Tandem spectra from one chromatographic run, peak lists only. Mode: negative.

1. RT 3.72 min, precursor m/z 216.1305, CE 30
++++ (>70%): 115.002, 145.014, 188.894 | +++ (30-70%): 83.013

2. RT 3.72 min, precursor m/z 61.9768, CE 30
++++ (>70%): 61.987

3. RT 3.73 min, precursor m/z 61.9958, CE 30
++++ (>70%): 61.987

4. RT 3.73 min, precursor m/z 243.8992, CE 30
++++ (>70%): 61.987 | +++ (30-70%): 197.906, 243.899 | + (<10%): 103.919, 151.913, 215.920

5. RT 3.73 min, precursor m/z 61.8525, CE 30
++++ (>70%): 61.987

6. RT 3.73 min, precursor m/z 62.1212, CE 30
++++ (>70%): 61.987

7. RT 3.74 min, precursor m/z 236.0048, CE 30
++++ (>70%): 61.987 | + (<10%): 71.013, 142.998, 173.009

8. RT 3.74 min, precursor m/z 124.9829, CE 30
++++ (>70%): 61.987 | ++ (10-30%): 86.470, 91.730, 96.992 | + (<10%): 54.633

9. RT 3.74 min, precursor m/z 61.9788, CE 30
++++ (>70%): 61.987

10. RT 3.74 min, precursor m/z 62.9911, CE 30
++++ (>70%): 62.984 | +++ (30-70%): 62.991

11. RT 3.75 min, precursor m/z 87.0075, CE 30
++++ (>70%): 87.007 | + (<10%): 68.264, 69.676, 79.184, 82.936

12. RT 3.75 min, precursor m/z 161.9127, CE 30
++++ (>70%): 115.920 | ++ (10-30%): 161.913 | + (<10%): 61.987, 115.899

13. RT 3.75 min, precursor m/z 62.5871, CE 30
++++ (>70%): 61.987 | + (<10%): 62.984, 62.991

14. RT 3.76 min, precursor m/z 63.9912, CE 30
++++ (>70%): 63.991

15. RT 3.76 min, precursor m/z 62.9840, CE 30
++++ (>70%): 62.984 | +++ (30-70%): 62.991

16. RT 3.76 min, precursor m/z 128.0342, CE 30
++++ (>70%): 128.034 | + (<10%): 82.029

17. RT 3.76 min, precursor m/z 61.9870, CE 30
++++ (>70%): 61.987

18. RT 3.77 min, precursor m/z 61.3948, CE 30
++++ (>70%): 61.394, 61.854 | +++ (30-70%): 61.398, 61.580

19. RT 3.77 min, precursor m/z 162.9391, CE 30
++++ (>70%): 61.987 | ++ (10-30%): 116.920

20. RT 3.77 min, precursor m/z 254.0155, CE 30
++++ (>70%): 61.987 | + (<10%): 173.009, 218.033

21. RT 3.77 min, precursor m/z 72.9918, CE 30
++++ (>70%): 72.992

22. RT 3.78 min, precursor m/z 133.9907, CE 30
++++ (>70%): 80.964 | ++ (10-30%): 133.991 | + (<10%): 79.956

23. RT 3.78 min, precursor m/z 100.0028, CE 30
++++ (>70%): 72.992

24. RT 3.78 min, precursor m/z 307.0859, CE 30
++++ (>70%): 307.086 | +++ (30-70%): 96.959, 227.129 | ++ (10-30%): 59.013 | + (<10%): 167.107

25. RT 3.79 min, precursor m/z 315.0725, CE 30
++++ (>70%): 315.072 | +++ (30-70%): 169.014 | ++ (10-30%): 125.023, 151.003 | + (<10%): 83.012

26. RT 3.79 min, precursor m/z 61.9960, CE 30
++++ (>70%): 61.987

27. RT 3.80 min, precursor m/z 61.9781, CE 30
++++ (>70%): 61.987

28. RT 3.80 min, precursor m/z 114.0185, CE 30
++++ (>70%): 87.008 | + (<10%): 66.911, 70.029

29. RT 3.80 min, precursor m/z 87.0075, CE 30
++++ (>70%): 87.008 | + (<10%): 59.012, 81.404

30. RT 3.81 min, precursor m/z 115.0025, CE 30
++++ (>70%): 71.013 | ++ (10-30%): 63.101, 112.076

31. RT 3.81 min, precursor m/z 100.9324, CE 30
++++ (>70%): 100.932 | ++ (10-30%): 72.992, 73.995 | + (<10%): 59.012, 73.028

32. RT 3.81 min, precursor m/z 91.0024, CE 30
++++ (>70%): 54.644, 57.319, 59.741, 63.129

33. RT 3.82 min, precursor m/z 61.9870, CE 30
++++ (>70%): 61.987

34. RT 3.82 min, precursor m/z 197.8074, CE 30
++++ (>70%): 162.838, 197.808 | +++ (30-70%): 160.841 | ++ (10-30%): 154.031 | + (<10%): 61.987, 154.050

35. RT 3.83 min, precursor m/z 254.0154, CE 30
++++ (>70%): 61.987 | + (<10%): 173.009, 219.204

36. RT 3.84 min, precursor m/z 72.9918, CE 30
++++ (>70%): 72.992 | + (<10%): 61.936

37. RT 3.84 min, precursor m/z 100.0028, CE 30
++++ (>70%): 72.992

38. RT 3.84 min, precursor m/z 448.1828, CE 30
++++ (>70%): 61.987 | + (<10%): 216.915

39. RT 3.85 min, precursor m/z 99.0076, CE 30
++++ (>70%): 71.013 | ++ (10-30%): 99.008

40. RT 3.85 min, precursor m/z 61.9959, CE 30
++++ (>70%): 61.987

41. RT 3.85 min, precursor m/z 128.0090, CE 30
++++ (>70%): 128.010 | ++ (10-30%): 81.888, 82.029, 86.090, 101.079, 111.091, 114.932

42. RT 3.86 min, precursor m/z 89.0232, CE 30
++++ (>70%): 89.023 | + (<10%): 52.327, 71.013, 75.507, 87.008

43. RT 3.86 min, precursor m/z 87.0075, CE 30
++++ (>70%): 87.008 | + (<10%): 59.795, 72.687, 72.751, 78.577, 82.422

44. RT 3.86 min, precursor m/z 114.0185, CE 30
++++ (>70%): 87.007 | + (<10%): 54.054, 56.213, 71.443, 79.430, 80.762, 85.725, 104.302

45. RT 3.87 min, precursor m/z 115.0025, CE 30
++++ (>70%): 71.013 | ++ (10-30%): 50.266, 66.848, 87.008, 110.643

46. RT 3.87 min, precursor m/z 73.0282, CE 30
++++ (>70%): 72.992 | +++ (30-70%): 73.028

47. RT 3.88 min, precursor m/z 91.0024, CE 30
++++ (>70%): 51.448, 54.494, 67.098, 71.614, 77.918, 80.791, 81.858

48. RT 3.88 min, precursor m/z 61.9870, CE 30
++++ (>70%): 61.987

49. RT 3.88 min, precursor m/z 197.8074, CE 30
++++ (>70%): 162.838, 197.808 | +++ (30-70%): 160.841 | + (<10%): 61.987, 154.031, 154.050

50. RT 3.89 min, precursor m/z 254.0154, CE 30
++++ (>70%): 61.987 | + (<10%): 173.009

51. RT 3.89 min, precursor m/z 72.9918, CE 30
++++ (>70%): 72.992 | + (<10%): 50.403

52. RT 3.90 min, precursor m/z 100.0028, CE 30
++++ (>70%): 72.992

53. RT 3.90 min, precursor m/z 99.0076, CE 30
++++ (>70%): 71.013, 99.008 | +++ (30-70%): 55.018 | + (<10%): 59.990

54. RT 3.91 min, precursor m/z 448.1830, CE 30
++++ (>70%): 61.987

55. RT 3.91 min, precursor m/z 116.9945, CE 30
++++ (>70%): 73.028 | + (<10%): 99.008

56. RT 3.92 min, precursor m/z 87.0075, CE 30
++++ (>70%): 87.008 | + (<10%): 54.652, 55.122, 61.114, 62.297, 68.741

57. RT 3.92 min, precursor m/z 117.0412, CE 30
++++ (>70%): 73.028 | + (<10%): 99.008

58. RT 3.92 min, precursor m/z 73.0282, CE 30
++++ (>70%): 73.028 | +++ (30-70%): 72.992

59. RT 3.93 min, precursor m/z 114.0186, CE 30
++++ (>70%): 87.007 | + (<10%): 50.662, 53.007, 58.160, 59.053

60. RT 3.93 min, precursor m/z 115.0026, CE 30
++++ (>70%): 71.013 | ++ (10-30%): 58.744, 64.807

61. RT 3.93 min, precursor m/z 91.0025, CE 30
++++ (>70%): 63.151, 74.160, 74.723

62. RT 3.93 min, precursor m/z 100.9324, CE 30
++++ (>70%): 100.932 | ++ (10-30%): 73.995 | + (<10%): 62.018, 72.992, 73.028

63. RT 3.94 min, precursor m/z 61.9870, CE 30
++++ (>70%): 61.987

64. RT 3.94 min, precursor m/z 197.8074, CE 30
++++ (>70%): 162.838, 197.807 | +++ (30-70%): 160.841 | + (<10%): 61.987, 154.030, 154.050

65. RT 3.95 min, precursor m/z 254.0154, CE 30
++++ (>70%): 61.987 | + (<10%): 173.009

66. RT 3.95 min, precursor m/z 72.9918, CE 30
++++ (>70%): 73.028 | +++ (30-70%): 72.992

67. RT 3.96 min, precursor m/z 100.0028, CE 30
++++ (>70%): 72.992

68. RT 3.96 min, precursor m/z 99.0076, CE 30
++++ (>70%): 99.008 | +++ (30-70%): 55.018, 71.013 | + (<10%): 61.031, 64.092

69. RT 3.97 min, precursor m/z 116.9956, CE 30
++++ (>70%): 73.028 | + (<10%): 99.008

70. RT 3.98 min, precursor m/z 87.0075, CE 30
++++ (>70%): 87.008 | + (<10%): 57.307, 72.991

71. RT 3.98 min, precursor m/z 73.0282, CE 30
++++ (>70%): 72.992, 73.028

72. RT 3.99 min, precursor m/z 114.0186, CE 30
++++ (>70%): 87.008 | + (<10%): 62.793, 88.797

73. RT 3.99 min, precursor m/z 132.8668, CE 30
++++ (>70%): 132.867 | + (<10%): 71.013, 72.992, 77.914, 115.002

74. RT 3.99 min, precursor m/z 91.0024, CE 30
++++ (>70%): 66.217, 69.577

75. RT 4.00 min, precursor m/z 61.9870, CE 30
++++ (>70%): 61.987

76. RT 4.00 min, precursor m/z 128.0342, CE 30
++++ (>70%): 128.034 | + (<10%): 82.028

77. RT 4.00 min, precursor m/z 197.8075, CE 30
++++ (>70%): 162.838, 197.807 | +++ (30-70%): 160.841 | + (<10%): 61.987, 154.031, 154.050, 162.806

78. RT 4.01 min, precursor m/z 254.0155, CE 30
++++ (>70%): 61.987 | + (<10%): 173.009

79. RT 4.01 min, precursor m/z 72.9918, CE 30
++++ (>70%): 72.992 | + (<10%): 58.966

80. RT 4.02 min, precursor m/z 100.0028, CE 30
++++ (>70%): 72.992

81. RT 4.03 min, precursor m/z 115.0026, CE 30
++++ (>70%): 71.013 | ++ (10-30%): 87.007, 104.967

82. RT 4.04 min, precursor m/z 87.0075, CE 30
++++ (>70%): 87.007 | + (<10%): 72.269

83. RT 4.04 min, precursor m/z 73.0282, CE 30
++++ (>70%): 73.028 | + (<10%): 63.081

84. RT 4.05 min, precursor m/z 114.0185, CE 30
++++ (>70%): 87.007 | + (<10%): 90.526, 97.448

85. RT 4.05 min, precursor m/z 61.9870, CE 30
++++ (>70%): 61.987

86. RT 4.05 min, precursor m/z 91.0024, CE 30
++++ (>70%): 51.027, 82.098, 87.991

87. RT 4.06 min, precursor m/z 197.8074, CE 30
++++ (>70%): 162.838, 197.808 | +++ (30-70%): 160.841 | + (<10%): 61.987, 154.031, 154.050, 162.878

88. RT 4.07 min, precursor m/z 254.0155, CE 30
++++ (>70%): 61.987 | + (<10%): 142.998

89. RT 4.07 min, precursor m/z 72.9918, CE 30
++++ (>70%): 72.992 | + (<10%): 65.453

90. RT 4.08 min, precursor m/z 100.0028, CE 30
++++ (>70%): 72.992

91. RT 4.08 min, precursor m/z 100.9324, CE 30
++++ (>70%): 100.932 | ++ (10-30%): 73.028, 73.995 | + (<10%): 59.013, 72.992

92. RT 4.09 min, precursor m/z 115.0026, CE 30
++++ (>70%): 71.013 | ++ (10-30%): 63.491, 96.532, 102.250, 108.775

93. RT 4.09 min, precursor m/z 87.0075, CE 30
++++ (>70%): 87.008 | + (<10%): 62.872, 70.793

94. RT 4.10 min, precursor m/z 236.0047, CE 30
++++ (>70%): 61.987 | + (<10%): 142.998, 173.009, 199.941

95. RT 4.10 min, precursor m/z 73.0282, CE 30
++++ (>70%): 72.992 | ++ (10-30%): 73.028

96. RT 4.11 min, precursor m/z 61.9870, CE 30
++++ (>70%): 61.987

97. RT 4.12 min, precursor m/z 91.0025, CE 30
++++ (>70%): 91.028

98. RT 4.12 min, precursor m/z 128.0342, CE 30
++++ (>70%): 128.034 | + (<10%): 82.028

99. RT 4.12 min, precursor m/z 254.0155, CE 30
++++ (>70%): 61.987 | + (<10%): 96.959, 142.998

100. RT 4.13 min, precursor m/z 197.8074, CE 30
++++ (>70%): 162.838, 197.808 | +++ (30-70%): 160.841 | + (<10%): 61.987, 154.031, 154.051, 162.871

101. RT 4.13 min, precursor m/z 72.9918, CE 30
++++ (>70%): 72.992 | ++ (10-30%): 73.028

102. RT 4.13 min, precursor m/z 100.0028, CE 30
++++ (>70%): 72.992

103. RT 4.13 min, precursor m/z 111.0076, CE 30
++++ (>70%): 83.013 | ++ (10-30%): 55.018, 111.007 | + (<10%): 70.049

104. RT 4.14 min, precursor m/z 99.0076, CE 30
++++ (>70%): 71.013 | ++ (10-30%): 99.008 | + (<10%): 53.002, 68.997

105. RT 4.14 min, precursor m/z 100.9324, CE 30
++++ (>70%): 100.932 | + (<10%): 72.992, 73.028, 73.995

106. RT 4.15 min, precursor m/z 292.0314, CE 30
++++ (>70%): 72.992 | +++ (30-70%): 100.003 | + (<10%): 219.433

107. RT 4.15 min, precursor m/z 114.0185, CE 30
++++ (>70%): 87.007 | + (<10%): 52.726, 70.544, 76.634

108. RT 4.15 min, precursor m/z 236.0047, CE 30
++++ (>70%): 61.987 | ++ (10-30%): 142.998 | + (<10%): 173.008

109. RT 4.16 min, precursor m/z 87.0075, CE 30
++++ (>70%): 87.008 | + (<10%): 57.509, 64.480, 66.837, 72.992, 83.577

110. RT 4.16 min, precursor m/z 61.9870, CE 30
++++ (>70%): 61.987

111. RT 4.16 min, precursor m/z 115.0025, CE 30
++++ (>70%): 71.013, 87.008 | +++ (30-70%): 115.003 | ++ (10-30%): 59.013, 82.025

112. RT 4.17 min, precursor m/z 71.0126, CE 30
++++ (>70%): 71.013 | ++ (10-30%): 53.002 | + (<10%): 68.997

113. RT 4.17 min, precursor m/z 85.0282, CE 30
++++ (>70%): 55.018 | +++ (30-70%): 57.033, 85.028 | + (<10%): 54.542

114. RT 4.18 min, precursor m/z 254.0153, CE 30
++++ (>70%): 61.987

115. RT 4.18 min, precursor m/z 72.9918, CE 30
++++ (>70%): 72.992 | + (<10%): 51.417, 51.719, 52.149, 53.917, 61.345, 70.212

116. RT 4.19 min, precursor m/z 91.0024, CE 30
++++ (>70%): 91.029 | +++ (30-70%): 89.876

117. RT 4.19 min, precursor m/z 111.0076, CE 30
++++ (>70%): 83.013 | ++ (10-30%): 55.018, 111.008 | + (<10%): 71.013

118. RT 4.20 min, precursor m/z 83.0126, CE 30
++++ (>70%): 55.018, 83.013 | + (<10%): 50.053, 71.013

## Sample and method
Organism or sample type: Arabidopsis thaliana
MS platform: Thermo Q Exactive HF hybrid Orbitrap
Preparation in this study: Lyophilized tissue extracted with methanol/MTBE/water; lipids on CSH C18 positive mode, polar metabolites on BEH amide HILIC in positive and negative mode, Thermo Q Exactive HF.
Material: plant tissue
Method: HILIC amide, negative mode
Dataset: Arabidopsis Nit1 knockout metabolomics
Repository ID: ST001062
